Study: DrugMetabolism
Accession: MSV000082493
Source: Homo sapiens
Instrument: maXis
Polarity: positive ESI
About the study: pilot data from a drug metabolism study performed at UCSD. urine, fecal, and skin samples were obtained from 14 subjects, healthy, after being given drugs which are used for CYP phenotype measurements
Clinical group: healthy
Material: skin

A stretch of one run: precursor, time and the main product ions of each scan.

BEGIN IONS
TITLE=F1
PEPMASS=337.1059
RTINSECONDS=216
139.1123 17
163.0774 19
177.1595 17
181.1191 19
207.1947 18
291.1696 22
295.2671 17
305.1893 34
312.0334 22
317.2104 258
318.2119 81
319.2127 24
326.1415 22
335.2209 558
337.1036 999
END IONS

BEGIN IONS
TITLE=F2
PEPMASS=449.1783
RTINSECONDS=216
133.0609 70
134.0649 21
137.0576 14
171.1032 16
172.1600 17
176.1701 18
194.1517 18
196.1000 17
207.1031 24
233.0241 14
233.1220 23
249.1508 16
259.1440 16
261.1062 19
265.1341 20
276.1986 32
277.2151 15
297.1324 25
298.1399 14
309.1700 18
330.0928 16
331.1679 18
333.1007 16
336.1337 20
351.1860 27
352.1807 26
361.1869 15
380.1994 14
397.2720 14
411.1831 26
425.3794 17
430.3010 25
434.2861 41
447.2366 59
447.2826 77
449.1785 999
END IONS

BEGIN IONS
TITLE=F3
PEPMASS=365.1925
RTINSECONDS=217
99.0414 108
105.0314 59
107.0826 54
122.0969 75
129.0695 57
137.0962 59
174.0891 61
179.0594 70
196.9997 52
223.1319 77
230.1984 61
241.0851 79
253.0707 54
266.1712 113
267.1816 66
269.0837 75
271.1023 54
275.1978 77
290.1087 66
297.0745 54
306.1514 84
308.1062 113
309.1331 59
316.0445 59
329.1280 66
331.1396 63
346.1690 97
347.1313 86
347.2284 75
349.1503 377
349.1906 68
349.2407 54
363.2106 461
363.2487 140
363.3290 59
365.1903 999
END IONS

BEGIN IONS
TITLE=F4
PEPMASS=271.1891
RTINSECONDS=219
97.0623 78
111.1179 66
120.9527 81
127.1083 93
131.0856 40
138.1330 48
161.0687 76
169.0834 58
171.0945 53
171.1268 55
177.1596 93
179.0724 86
181.1248 61
181.1505 63
207.0518 40
218.2062 68
219.1053 55
232.0871 73
237.1794 50
244.0956 76
247.1375 86
251.1908 43
252.1744 68
258.0904 61
271.1880 999
END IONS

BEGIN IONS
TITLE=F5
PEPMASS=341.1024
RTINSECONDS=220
105.0319 225
121.0252 198
121.0976 70
123.0791 57
143.0935 74
153.0863 118
163.0739 158
164.1474 57
171.0575 57
171.1029 76
175.1060 59
201.1618 95
207.1773 78
215.0337 139
217.1245 67
229.0718 86
240.2328 999
241.2424 78
258.9879 107
265.1809 93
275.2002 78
277.1187 63
277.2219 76
278.2419 118
279.0645 55
286.3171 59
292.0277 91
307.1212 61
311.2235 129
323.1931 63
325.1281 65
331.1159 114
332.1446 70
339.1028 143
339.1689 72
339.2177 80
END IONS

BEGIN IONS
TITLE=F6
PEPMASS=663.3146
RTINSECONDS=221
333.2045 378
334.2071 96
335.2203 35
337.1027 77
349.1675 44
351.1832 52
351.2138 68
353.0992 999
353.2280 84
354.1050 181
367.1795 86
661.4033 43
END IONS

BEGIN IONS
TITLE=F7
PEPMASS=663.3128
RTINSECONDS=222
207.1008 32
317.2101 31
331.1935 40
333.1559 38
333.2038 999
334.2097 228
335.2240 57
337.1035 79
349.1697 313
349.2244 46
350.1694 108
350.1978 61
351.2139 269
353.0983 608
353.1515 32
353.2291 79
354.1025 80
354.2299 51
354.3124 32
355.1544 35
365.1368 44
367.1801 212
368.1810 62
660.3833 128
661.3362 41
661.3914 79
663.3091 39
END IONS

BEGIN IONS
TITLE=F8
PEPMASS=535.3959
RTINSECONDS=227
111.0781 47
149.0560 63
184.0654 81
193.1210 76
213.1561 62
221.0931 46
224.1244 51
225.0739 51
233.0755 49
251.1231 69
261.1345 49
267.1353 51
267.1537 56
273.2189 62
311.1845 47
317.2008 51
334.0180 51
335.1836 106
337.1093 91
361.1719 49
374.2929 67
380.1938 47
391.2030 67
393.2344 62
419.2358 81
467.3191 58
483.3120 56
503.3522 56
517.3376 56
518.3154 93
519.3034 49
532.3000 107
532.8124 49
533.3101 368
533.3754 459
535.3981 999
END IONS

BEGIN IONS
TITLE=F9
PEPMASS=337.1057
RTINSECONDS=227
149.0597 25
335.0924 52
335.1825 123
335.2189 623
337.1060 999
END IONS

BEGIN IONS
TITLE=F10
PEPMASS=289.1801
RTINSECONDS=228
87.0394 104
89.0564 95
109.0277 118
111.1053 175
118.0830 294
119.0910 166
121.1071 95
122.0603 180
123.0764 151
130.0886 147
131.0830 246
169.0838 128
172.9721 95
187.1110 166
201.0880 99
212.9802 95
218.1215 114
219.1124 118
225.1030 142
233.1601 185
235.2061 275
240.1000 109
242.2513 289
245.1186 123
245.1913 104
254.1343 123
256.0827 104
257.3221 156
261.1455 109
263.0767 118
263.1669 123
271.1690 331
273.1397 95
276.1480 114
287.1209 114
289.1822 999
END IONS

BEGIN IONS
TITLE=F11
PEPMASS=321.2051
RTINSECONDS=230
91.0518 46
119.0824 54
122.1049 36
125.0942 39
126.0892 26
135.0780 33
141.0070 23
145.0988 30
145.1148 36
147.1156 29
171.1180 33
193.1209 29
201.1094 23
203.1030 41
204.0855 29
205.1220 26
209.1319 46
211.0943 55
257.1480 54
261.0730 28
261.1015 26
263.1385 33
266.2170 25
269.1770 23
278.2293 38
283.0777 36
283.2806 52
284.1736 29
291.0926 35
291.1895 25
302.2080 29
305.2058 45
319.1311 48
319.1925 277
319.2237 672
321.2023 999
END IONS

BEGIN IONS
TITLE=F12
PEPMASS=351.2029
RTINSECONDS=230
123.1130 126
125.0932 98
130.0775 94
139.0878 94
151.0650 87
151.1110 94
152.1142 90
163.1106 94
171.0988 146
178.1364 90
179.1018 90
183.0660 87
192.9881 90
207.0314 94
214.8582 87
217.1552 118
239.0984 106
246.1539 122
247.1344 98
251.1628 98
254.1224 87
258.9834 110
273.0765 98
273.1436 90
276.1515 102
287.0633 118
292.2153 110
315.1954 146
317.2135 87
320.1604 110
331.1820 114
333.2112 146
333.2396 110
341.1754 90
345.1793 98
349.1999 999
END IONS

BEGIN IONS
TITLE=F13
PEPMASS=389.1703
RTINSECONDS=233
81.0643 57
119.0868 48
123.1117 111
147.0741 73
153.0554 66
175.1387 73
181.1155 79
209.1278 48
229.1386 52
231.2009 52
232.1430 98
239.0726 50
241.0721 54
244.9511 52
247.1071 86
249.0866 54
266.1385 75
272.9137 54
273.2387 50
290.1351 73
291.1732 86
315.1945 68
329.1470 100
333.1129 102
341.0826 52
341.1386 52
343.2258 77
345.1830 52
350.1632 52
355.1762 77
359.1795 48
361.7931 50
371.2258 59
383.1714 64
387.1903 114
389.1741 999
END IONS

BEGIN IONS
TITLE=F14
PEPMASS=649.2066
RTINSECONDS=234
201.1024 43
203.1089 46
216.1222 52
245.1467 38
277.1390 59
295.1254 77
311.2224 38
319.1844 89
326.2086 45
333.2034 729
334.2103 260
335.0904 105
335.2207 999
336.2207 158
336.2539 51
337.1049 876
337.2384 83
338.1058 167
338.2640 40
349.1612 62
349.1877 52
351.2123 46
365.1375 49
367.1414 45
367.1878 38
369.2018 42
389.2033 42
407.2139 46
423.2401 46
570.5952 49
588.2607 52
646.3471 40
647.2538 42
647.3400 131
647.3791 87
647.4117 72
END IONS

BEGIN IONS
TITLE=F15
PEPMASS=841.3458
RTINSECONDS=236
137.0907 6
185.0499 5
220.1199 5
261.1571 5
279.1852 16
339.1953 19
361.2110 8
369.1927 8
379.1089 6
399.2227 9
409.9853 5
421.2438 6
445.2410 5
477.2576 6
481.2166 10
525.2763 8
529.3431 7
541.2496 11
545.2444 5
601.2545 8
602.2695 7
609.6888 5
661.2921 11
670.3889 6
682.2730 6
721.3051 48
722.3094 17
723.3177 6
781.3281 118
782.3276 32
782.6988 6
783.3339 19
838.3942 7
839.3592 6
839.4734 6
841.3464 999
END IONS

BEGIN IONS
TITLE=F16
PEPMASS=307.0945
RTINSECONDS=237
85.0599 64
93.0291 54
93.0666 75
95.0796 59
97.0770 54
111.0398 51
111.0809 121
120.0833 54
143.0575 54
143.0900 54
145.0598 85
149.0045 51
151.0842 51
154.9643 59
161.0944 62
167.1465 80
171.0255 62
189.1113 64
195.0896 70
207.0146 54
222.0983 57
235.1326 54
245.0802 67
256.1133 139
261.1798 82
273.1908 121
274.1755 80
286.0785 57
287.1873 149
289.1790 106
291.1942 286
292.2043 72
304.6719 80
305.1617 219
305.2529 72
307.0954 999
END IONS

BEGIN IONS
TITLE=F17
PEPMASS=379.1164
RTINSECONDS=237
107.0795 26
117.0663 26
147.1144 48
149.1313 32
159.1037 31
172.1658 27
183.0806 28
216.1048 39
223.1180 59
229.1197 34
237.1536 35
238.1123 27
245.0997 32
247.1287 40
248.1391 31
255.1680 40
259.1289 27
263.2383 29
265.1408 29
279.2274 27
280.2164 26
285.0595 28
296.9706 28
305.1715 70
331.6878 27
333.2466 26
348.1975 34
349.1976 31
361.2125 40
366.7538 39
367.2231 51
377.1837 28
377.2249 120
377.2654 45
377.3279 35
379.1163 999
END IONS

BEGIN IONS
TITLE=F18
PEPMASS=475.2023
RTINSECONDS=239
83.0819 130
133.0601 126
144.1046 134
149.0229 245
149.0549 215
163.0732 999
181.0892 130
195.1398 145
227.1353 182
237.0710 208
261.1354 126
261.1753 130
275.1253 379
282.2527 130
287.0356 137
289.1209 123
291.1065 119
291.1652 126
293.2029 123
295.6998 126
317.1346 227
355.1702 408
377.2053 137
380.2437 156
381.1464 119
413.3106 119
415.1891 197
415.2656 193
417.1793 134
419.1422 167
458.3369 182
460.3040 238
472.2794 123
472.3153 215
473.2715 349
473.3184 252
END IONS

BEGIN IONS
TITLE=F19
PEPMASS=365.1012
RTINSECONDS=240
83.0772 18
84.0045 23
99.0765 18
125.0954 29
129.0544 22
129.0726 19
137.0635 20
147.1054 17
153.0951 24
162.9793 33
175.1076 17
180.9874 50
187.0441 18
202.1086 24
207.1385 19
212.0917 20
215.0980 22
219.1597 17
230.1046 28
238.0578 19
243.1074 25
247.0834 19
250.1023 20
255.0628 56
269.1136 23
289.1864 20
311.1199 18
325.1099 24
329.1493 20
341.0939 20
347.2910 19
348.2474 19
353.7342 18
363.2144 70
363.2462 41
365.1015 999
END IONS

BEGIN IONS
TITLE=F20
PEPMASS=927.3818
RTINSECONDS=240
145.1040 8
193.0823 9
205.1001 19
219.1148 9
234.1475 8
292.8137 15
305.1883 9
337.2258 10
365.2125 12
366.2225 18
378.2106 8
442.6764 9
495.5415 9
498.2471 8
509.2250 8
515.3008 8
536.3161 9
551.3524 9
567.2654 14
615.2726 8
617.3412 10
627.2793 14
687.2955 32
704.9715 13
747.3152 35
748.3231 12
807.3307 52
808.3396 18
809.3383 11
823.3467 9
867.3654 147
868.3625 53
869.3754 14
923.5460 11
925.3617 15
927.3823 999
END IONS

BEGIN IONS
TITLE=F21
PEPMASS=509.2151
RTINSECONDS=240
109.0619 74
121.1002 61
125.0932 90
126.1232 82
133.0983 67
141.0859 59
148.1229 90
159.0439 65
165.0940 127
179.1423 59
207.1167 51
233.1952 55
261.0977 53
263.1254 53
263.2450 57
275.2259 55
293.1940 118
298.1585 53
326.2798 53
334.1657 51
335.2301 82
356.1967 86
361.1791 51
364.7216 53
369.2776 94
397.1913 51
450.3499 51
455.3228 67
473.2729 65
490.3064 71
490.3756 63
506.2712 76
506.3204 161
506.3608 84
507.2984 525
509.2200 999
END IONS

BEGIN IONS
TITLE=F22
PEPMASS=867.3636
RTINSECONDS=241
133.0021 23
169.9978 21
193.1777 25
223.1442 24
305.1911 47
326.1592 19
383.1600 18
426.2286 21
437.1945 32
438.2002 19
453.1611 36
453.3372 27
454.3116 22
507.2454 19
515.2722 19
544.1149 19
544.7159 29
552.1462 18
554.2980 26
555.2806 28
556.2498 24
559.3281 20
561.3348 24
591.3455 21
623.3208 21
660.2690 19
677.8092 20
687.3083 29
688.3145 23
747.3162 93
788.3751 21
807.3419 150
808.3442 107
809.3400 22
810.3448 24
867.3627 999
END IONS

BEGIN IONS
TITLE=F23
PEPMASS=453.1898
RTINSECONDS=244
124.0388 21
124.1081 24
143.1095 18
147.1105 41
173.1337 21
177.1160 18
187.1428 27
188.0932 23
199.0957 23
209.0210 18
213.1193 21
215.0729 25
222.0966 26
263.0457 21
279.2263 32
281.2112 22
301.2049 21
305.1557 20
313.1832 29
317.2086 21
326.1600 26
335.2240 26
336.1819 19
343.2246 18
351.1797 32
353.2246 29
367.2395 18
381.2018 29
397.2738 19
410.0560 19
415.2598 25
419.2817 22
432.3169 23
450.2413 28
451.2669 112
453.1878 999
END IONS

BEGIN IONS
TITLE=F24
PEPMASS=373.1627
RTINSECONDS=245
79.0467 41
99.0837 37
123.1152 90
125.0876 39
139.1106 46
147.1235 75
155.1021 62
161.1395 46
164.0721 41
171.1149 51
173.0252 43
173.1199 57
175.0365 39
179.1493 43
181.0845 60
195.1388 90
199.0822 43
215.0810 59
241.2289 78
244.2032 37
247.0766 55
247.9259 44
258.0715 43
277.2067 55
286.1111 43
287.1394 37
292.1421 44
320.2384 39
328.0110 50
351.1256 55
355.2656 50
364.6969 46
371.2161 75
371.2747 138
371.3167 37
373.1645 999
END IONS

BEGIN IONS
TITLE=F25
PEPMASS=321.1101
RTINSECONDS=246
83.0041 33
87.0727 40
89.0227 74
89.0593 55
97.0632 42
123.1125 52
127.1078 45
135.0248 45
136.9129 43
162.0491 52
163.0435 29
171.0989 50
179.0361 66
182.0576 43
183.1385 33
185.0970 42
209.1155 31
217.1548 35
220.1318 36
221.1574 42
227.1325 31
229.0754 42
235.0787 38
240.0968 45
241.8031 45
243.1200 52
283.1620 38
291.1911 35
293.1398 29
301.1905 33
303.2419 33
305.2166 35
311.2031 42
319.1578 33
319.1825 54
321.1100 999
END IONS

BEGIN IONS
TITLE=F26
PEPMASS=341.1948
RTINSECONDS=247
105.0333 24
109.0965 39
123.0427 28
127.0750 24
137.1273 22
153.0898 27
154.1190 33
163.0699 152
163.0916 29
163.1105 36
190.0968 28
203.0987 25
204.0917 43
215.1028 36
232.1802 37
237.2168 30
243.0549 32
245.0606 29
263.0548 29
279.2309 30
283.0563 25
283.0829 26
286.1615 32
292.1393 31
298.1523 24
307.2259 31
310.2733 27
315.1397 35
321.3017 39
323.2233 28
325.1015 27
325.1891 32
325.2158 25
333.1762 40
339.2568 279
341.1950 999
END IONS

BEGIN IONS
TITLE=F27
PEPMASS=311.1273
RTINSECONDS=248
79.0513 111
99.0780 111
105.0671 85
119.0803 94
135.1139 114
141.1240 438
142.1287 90
142.9312 223
151.0708 165
151.1122 85
151.1528 99
155.1056 486
157.0856 109
161.1327 198
171.0914 131
173.1117 186
183.1021 123
193.1212 133
197.1533 99
204.9646 82
207.1366 109
231.2143 169
249.2220 578
265.1854 82
265.2173 155
273.1883 126
275.2017 278
277.2152 196
291.1941 169
291.2301 97
292.1993 162
293.2150 805
294.2164 196
295.2289 269
309.2119 210
311.1265 999
END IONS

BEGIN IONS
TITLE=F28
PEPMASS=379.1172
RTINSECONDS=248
90.9438 46
137.0894 46
143.0193 48
155.1028 63
156.1138 73
163.0707 50
165.0683 67
189.1135 73
200.0710 69
201.1686 63
205.1219 46
217.1210 50
217.1621 50
230.0671 65
243.2092 56
257.0864 46
275.1657 46
277.2718 59
289.1678 46
303.1514 71
329.1156 59
332.2615 52
341.2838 46
343.2799 48
353.2575 48
359.1672 50
360.2126 69
361.1786 75
361.2890 59
362.0646 77
364.2045 73
367.1795 48
377.2336 119
377.2608 105
377.3048 119
379.1155 999
END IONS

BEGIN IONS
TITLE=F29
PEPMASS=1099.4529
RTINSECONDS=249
135.0816 10
217.1141 9
269.1503 10
302.1806 9
307.1825 10
359.2004 12
362.1758 8
381.1007 9
386.1651 9
477.2691 12
478.2638 20
537.2778 17
560.2902 9
598.3162 9
619.2745 11
621.2972 9
741.3333 13
752.4535 10
787.4774 12
799.3496 17
811.4917 8
820.9290 11
838.4484 10
859.3710 21
860.3982 10
893.8688 8
919.3959 9
979.4081 26
980.4387 9
981.4175 11
1039.4355 68
1040.4498 28
1041.4481 25
1095.5159 12
1097.5128 13
1099.4540 999
END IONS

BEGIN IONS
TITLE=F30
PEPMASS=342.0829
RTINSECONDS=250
105.0300 879
106.0319 56
149.0579 999
150.0607 55
163.0731 66
196.9535 41
212.9819 74
238.9986 120
265.0164 167
266.0183 56
267.0149 72
281.0323 65
283.0273 793
284.0289 128
285.0305 136
340.1095 49
342.0856 98
END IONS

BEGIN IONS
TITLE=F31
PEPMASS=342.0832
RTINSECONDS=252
105.0294 866
106.0365 54
149.0295 33
149.0585 999
150.0606 62
163.0731 160
212.9827 44
220.9926 54
239.0004 183
240.0032 35
265.0127 209
267.0161 82
281.0275 50
283.0262 706
284.0279 126
285.0245 107
286.0372 35
287.0181 36
339.1093 38
340.1116 84
340.2611 60
342.0829 139
END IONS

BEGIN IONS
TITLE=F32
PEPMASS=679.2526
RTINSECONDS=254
125.0963 31
165.0885 31
167.1040 33
271.0685 48
337.1034 740
338.1060 95
338.2365 37
351.0902 34
363.0640 33
363.1202 66
364.1215 31
365.1371 999
365.2293 99
366.1387 136
367.1460 68
367.2016 37
369.2041 40
383.1727 140
384.1805 51
385.1601 36
407.2526 36
448.1904 33
511.6885 40
526.1989 52
659.4059 32
677.3907 87
677.4443 193
END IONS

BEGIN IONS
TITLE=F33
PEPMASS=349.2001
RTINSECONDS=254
108.0169 63
121.0806 55
135.0752 71
147.1129 60
151.0721 55
153.0667 77
161.1293 82
165.0938 77
171.1074 90
205.1271 93
227.0642 57
243.1960 60
246.0246 57
249.1216 60
259.2027 107
261.2172 55
267.0582 79
271.1801 57
276.0431 77
279.1675 55
285.0531 74
286.1083 66
287.0135 68
303.2231 55
304.2271 82
327.1650 57
330.1945 66
331.2875 115
332.2200 60
333.2048 112
340.1782 68
342.7460 57
347.1078 123
347.1951 107
347.2285 148
349.1969 999
END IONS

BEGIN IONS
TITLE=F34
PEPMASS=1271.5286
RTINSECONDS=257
183.1145 7
197.1155 5
217.0976 10
233.1224 6
244.1293 5
249.1664 6
273.1634 9
487.2866 6
529.2853 6
582.0933 6
589.3268 6
671.9071 5
710.3544 6
754.7698 6
851.3677 10
867.4067 5
971.4279 6
972.4230 6
1031.4442 8
1091.4729 17
1092.4672 15
1151.4889 39
1152.4818 23
1153.4690 11
1154.5178 5
1211.5044 73
1212.5116 42
1213.5101 12
1236.3876 6
1267.5596 9
1267.6060 6
1268.5890 10
1269.5300 8
1271.5251 999
END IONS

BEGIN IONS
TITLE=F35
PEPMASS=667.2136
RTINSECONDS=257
335.2169 44
337.1064 999
337.2361 169
338.1096 198
338.2360 73
351.1896 31
351.2568 30
353.0982 50
353.2047 41
353.2317 93
354.0931 40
359.1924 33
371.2090 33
663.4339 34
664.4315 37
665.3328 87
665.3724 86
665.4581 42
END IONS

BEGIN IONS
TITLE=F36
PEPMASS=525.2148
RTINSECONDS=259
123.0023 19
125.0905 29
143.1055 20
157.0818 45
161.1233 19
175.1096 38
191.1891 19
211.9936 23
213.1204 20
251.1241 34
261.1084 62
262.1161 20
275.1957 26
291.2023 20
299.2072 23
305.0980 102
312.2438 20
320.6855 20
325.0989 19
391.2775 20
403.1672 43
405.1730 21
409.1325 48
410.1273 34
413.1986 20
450.1969 19
458.3090 22
489.3590 20
505.3577 25
522.2154 23
523.1619 31
523.2409 22
523.2771 21
523.3198 54
523.3677 22
525.2075 999
END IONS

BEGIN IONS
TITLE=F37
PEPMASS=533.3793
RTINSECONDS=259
85.0585 29
97.0313 25
107.0784 23
109.0643 23
112.0041 25
164.0747 25
214.1008 25
221.0776 30
228.9868 23
251.1252 46
257.1583 27
263.1679 30
267.1782 31
303.6907 26
305.1371 25
321.2075 25
329.1054 26
335.2358 30
374.7609 32
375.1848 28
376.2192 29
379.2418 32
404.1716 30
426.8448 25
447.3111 24
465.5062 28
471.2011 38
473.3244 32
491.5215 26
495.3257 26
510.2788 33
530.2507 28
530.3439 74
531.2794 80
531.3652 534
533.3826 999
END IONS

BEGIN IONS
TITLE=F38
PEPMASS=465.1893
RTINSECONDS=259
83.0459 38
98.0991 42
109.0972 41
123.0423 77
126.0525 35
127.1110 36
151.0719 58
153.0999 42
166.0846 46
183.0628 39
193.0473 42
218.1021 38
224.1521 39
225.0780 48
233.0754 49
235.0822 36
235.1574 75
251.1191 51
261.1467 105
265.2269 51
275.1568 41
293.1750 38
348.1122 46
356.0732 36
373.2841 39
397.2268 39
401.2513 49
427.2440 52
431.3193 46
445.3501 38
447.3213 58
449.3344 71
462.2836 87
462.3235 134
463.2715 125
465.1884 999
END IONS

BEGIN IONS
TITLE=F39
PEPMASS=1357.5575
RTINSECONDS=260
299.1757 6
301.2299 7
303.1739 6
304.1812 7
385.2055 7
481.2406 6
635.3311 6
686.4222 6
687.7758 6
793.4465 6
901.4272 6
998.4493 10
1057.4292 6
1117.4763 17
1118.4614 8
1135.8007 7
1177.4916 16
1178.5022 9
1237.5148 19
1237.6165 7
1238.5348 24
1239.5280 11
1297.5450 80
1297.6514 8
1298.5458 45
1299.0663 7
1299.3715 8
1299.4855 8
1299.5564 25
1300.2828 6
1300.6101 6
1302.0333 6
1306.2880 8
1354.5044 6
1354.6243 7
1357.5621 999
END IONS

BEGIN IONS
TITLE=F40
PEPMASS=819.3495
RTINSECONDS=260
161.0938 34
166.0907 44
175.0120 32
177.0292 36
245.1431 44
265.0824 34
275.0608 34
337.2166 57
355.1776 38
377.2236 42
382.1758 36
401.2099 64
417.2534 39
457.2510 41
463.2730 51
501.2943 44
503.1714 37
503.2563 37
506.2878 46
507.3375 42
519.2501 68
525.2252 35
579.2809 35
613.8562 36
646.4036 41
699.3077 88
700.3087 44
739.3343 37
759.3389 155
759.4376 49
760.3333 46
792.4535 35
805.3303 37
816.4624 73
817.4685 36
819.3525 999
END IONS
